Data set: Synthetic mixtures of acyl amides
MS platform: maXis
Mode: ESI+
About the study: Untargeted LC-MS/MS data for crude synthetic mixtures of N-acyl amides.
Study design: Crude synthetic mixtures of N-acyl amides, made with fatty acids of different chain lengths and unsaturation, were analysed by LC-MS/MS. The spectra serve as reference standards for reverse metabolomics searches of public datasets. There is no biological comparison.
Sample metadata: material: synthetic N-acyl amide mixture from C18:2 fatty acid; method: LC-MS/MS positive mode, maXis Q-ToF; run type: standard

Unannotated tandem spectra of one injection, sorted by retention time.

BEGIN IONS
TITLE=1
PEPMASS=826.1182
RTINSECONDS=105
188.0701 338
189.0727 56
205.0974 155
206.1012 31
622.0283 999
623.0314 128
624.0151 38
END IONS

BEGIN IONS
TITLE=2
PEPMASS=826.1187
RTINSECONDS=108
188.0696 358
189.0730 58
205.0972 148
622.0283 999
623.0327 169
END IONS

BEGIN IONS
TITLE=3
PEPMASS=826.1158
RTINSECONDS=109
188.0705 468
189.0743 53
205.0982 264
622.0291 999
623.0319 213
END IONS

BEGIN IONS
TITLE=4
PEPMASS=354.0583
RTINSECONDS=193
95.0613 93
120.0095 106
188.0404 271
215.0639 119
219.0042 179
220.0094 139
221.0204 999
222.0235 130
223.0175 104
233.0180 201
246.0265 138
247.0372 379
249.0512 138
265.0099 146
291.0276 175
292.0281 99
293.0394 214
337.0323 188
END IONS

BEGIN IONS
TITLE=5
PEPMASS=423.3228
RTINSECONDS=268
84.0798 92
95.0582 63
112.0864 108
222.1845 37
237.1981 130
238.1783 57
238.1996 40
239.2134 47
265.1944 41
266.1783 53
283.2022 999
284.2046 168
406.3085 49
END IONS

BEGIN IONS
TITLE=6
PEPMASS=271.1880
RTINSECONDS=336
95.0851 53
193.0383 48
230.2509 45
256.2598 74
271.1888 999
END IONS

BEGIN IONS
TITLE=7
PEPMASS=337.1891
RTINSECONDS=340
121.0664 76
136.0845 49
144.0798 117
192.1732 128
235.0903 50
277.1458 89
337.1911 999
END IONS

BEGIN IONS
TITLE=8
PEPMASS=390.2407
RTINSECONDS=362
124.1116 33
276.2319 218
277.2193 71
292.2276 90
294.2429 999
295.2474 191
330.2201 132
331.2200 41
332.2180 40
END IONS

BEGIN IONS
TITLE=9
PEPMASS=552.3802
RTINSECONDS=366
144.0804 999
145.0856 137
161.1030 58
194.1880 85
209.0803 73
219.0985 52
226.1585 60
237.1067 52
240.1956 121
293.1375 140
315.2094 54
337.2251 90
408.2995 129
410.3159 97
423.2030 54
437.3198 69
454.3089 97
536.3864 65
END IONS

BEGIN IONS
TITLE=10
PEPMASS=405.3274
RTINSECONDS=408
144.0806 999
145.0828 84
260.2352 43
262.2543 788
263.2568 153
308.2601 34
405.3269 93
END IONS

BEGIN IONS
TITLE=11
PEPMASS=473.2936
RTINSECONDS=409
136.0796 31
144.0803 999
145.0842 133
157.1006 34
161.1082 60
208.1140 40
402.2798 53
419.3047 128
END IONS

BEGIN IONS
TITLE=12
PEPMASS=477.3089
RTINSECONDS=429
120.0822 15
144.0824 20
154.0515 11
182.0461 21
193.0855 13
337.1867 106
338.1912 44
363.2045 76
377.2202 18
378.2227 14
393.2203 13
417.2617 11
475.2879 21
477.3098 999
END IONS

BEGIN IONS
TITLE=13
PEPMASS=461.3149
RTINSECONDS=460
95.0587 33
95.0858 53
137.0592 40
154.0506 678
163.0737 39
181.0866 55
188.0686 56
200.0557 334
459.3145 90
461.3150 999
END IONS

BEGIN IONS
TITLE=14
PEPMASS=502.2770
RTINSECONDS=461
121.0634 51
123.0420 48
130.0854 37
144.0785 51
188.0661 42
197.0808 48
209.0782 56
255.1235 40
309.1688 41
428.2726 114
440.2795 53
502.2800 999
END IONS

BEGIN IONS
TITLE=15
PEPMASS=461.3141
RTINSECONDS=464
144.0791 54
184.0595 83
266.1908 39
318.3117 36
443.2993 39
459.3036 85
461.3152 999
END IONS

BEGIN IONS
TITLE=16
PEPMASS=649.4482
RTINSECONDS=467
123.0409 121
164.0821 33
311.1418 42
335.2127 33
405.2797 37
646.4151 35
647.3855 70
647.4570 49
649.4510 999
END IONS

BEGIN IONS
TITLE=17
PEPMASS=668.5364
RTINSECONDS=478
86.0609 108
95.0608 155
112.0882 172
123.0396 78
197.0777 73
267.1208 76
277.2149 82
295.1133 71
305.1373 71
307.1537 166
353.1947 69
374.3171 999
375.3208 211
388.2815 270
389.2828 135
395.1782 80
665.4189 73
668.5338 712
END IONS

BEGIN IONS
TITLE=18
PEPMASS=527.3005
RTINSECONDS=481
123.0416 45
137.0565 36
165.0899 36
181.0856 43
221.0371 46
237.1082 81
267.0426 35
351.2053 319
352.2030 38
363.2048 40
377.2229 102
459.2995 133
460.2923 38
461.3055 35
491.3242 999
492.3290 300
493.3307 83
527.2944 73
END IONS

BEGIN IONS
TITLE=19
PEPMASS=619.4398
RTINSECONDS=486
267.1181 10
289.9452 8
292.1888 10
293.1394 8
393.9731 8
413.9803 13
414.2958 6
415.9761 9
455.9825 11
475.9892 12
477.9873 44
478.9737 7
540.0071 75
541.0073 10
558.0191 28
585.3840 24
586.3951 8
619.4394 999
END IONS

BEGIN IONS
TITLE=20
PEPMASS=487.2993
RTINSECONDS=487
149.0048 42
178.0320 387
179.0371 57
190.0320 720
191.0353 82
192.0457 80
208.0428 999
209.0459 147
209.0758 72
210.0399 50
225.0696 827
226.0735 116
227.0681 58
452.2632 32
469.2875 103
487.3016 275
END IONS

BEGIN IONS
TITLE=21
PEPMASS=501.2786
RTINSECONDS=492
164.0164 52
178.0320 659
179.0346 59
192.0114 127
195.0590 593
196.0603 63
204.0113 54
210.0221 49
221.0383 58
222.0220 999
223.0253 100
224.0191 52
239.0494 835
240.0514 108
440.2635 78
457.2887 212
458.2931 59
499.3817 43
END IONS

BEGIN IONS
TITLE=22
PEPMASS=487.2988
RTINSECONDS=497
149.0054 72
166.0314 40
180.0478 34
208.0426 999
209.0459 127
210.0399 46
225.0694 755
226.0720 95
227.0668 32
END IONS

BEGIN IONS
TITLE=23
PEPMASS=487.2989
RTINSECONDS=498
149.0057 64
166.0326 53
180.0477 34
208.0426 999
209.0452 128
210.0397 44
225.0693 705
226.0718 83
END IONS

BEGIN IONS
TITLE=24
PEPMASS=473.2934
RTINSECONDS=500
144.0805 999
145.0842 115
156.0803 43
158.0969 35
161.1065 50
402.2800 82
419.3044 191
420.3058 54
END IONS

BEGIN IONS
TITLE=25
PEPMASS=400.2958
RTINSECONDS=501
88.1119 956
109.0982 417
121.0651 999
123.0409 400
129.0689 339
133.0976 712
151.1122 395
184.1345 447
184.1680 334
303.2371 334
364.3208 873
END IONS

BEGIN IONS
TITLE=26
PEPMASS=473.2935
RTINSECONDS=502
144.0807 999
145.0846 125
146.0601 38
150.0564 55
156.0820 66
158.0949 54
161.1085 59
192.0639 40
194.0976 55
206.0964 47
252.1742 43
254.1919 83
264.1771 54
374.2881 54
402.2827 124
403.2805 51
419.3068 202
420.3058 87
END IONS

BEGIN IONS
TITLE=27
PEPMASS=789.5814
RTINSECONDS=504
116.0703 752
123.0415 60
150.0597 70
209.0786 70
332.2961 61
378.3013 999
379.3033 191
400.2826 100
409.1827 118
409.2154 78
409.2528 62
411.1654 89
411.2019 159
413.1802 152
413.2170 66
414.2816 131
415.1915 120
416.2575 488
END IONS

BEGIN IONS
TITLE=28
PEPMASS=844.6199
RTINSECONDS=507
116.0705 43
123.0423 59
130.0626 41
146.0585 37
159.0907 220
160.0924 38
181.0786 37
188.0701 823
189.0732 74
205.0978 999
206.1011 59
378.2980 46
421.3200 129
422.3203 51
443.2289 41
466.2825 33
467.3299 223
468.3275 67
END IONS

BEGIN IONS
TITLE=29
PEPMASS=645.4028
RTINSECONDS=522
123.0407 43
137.0574 36
144.0801 999
145.0839 141
161.1063 233
162.1114 45
237.1092 35
259.2054 43
297.1980 57
298.1802 38
311.1460 35
315.2073 574
316.2091 129
419.3049 172
420.3072 85
437.3206 106
438.3200 45
473.2895 36
END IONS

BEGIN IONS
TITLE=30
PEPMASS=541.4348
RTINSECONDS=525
95.0854 14
121.0637 11
123.0390 12
151.0722 11
179.0697 11
181.0855 22
193.0865 17
209.0766 11
221.1134 12
223.0941 12
237.1072 15
249.1088 10
251.1267 12
353.1608 11
402.2664 15
497.2859 10
539.2509 12
541.4350 999
END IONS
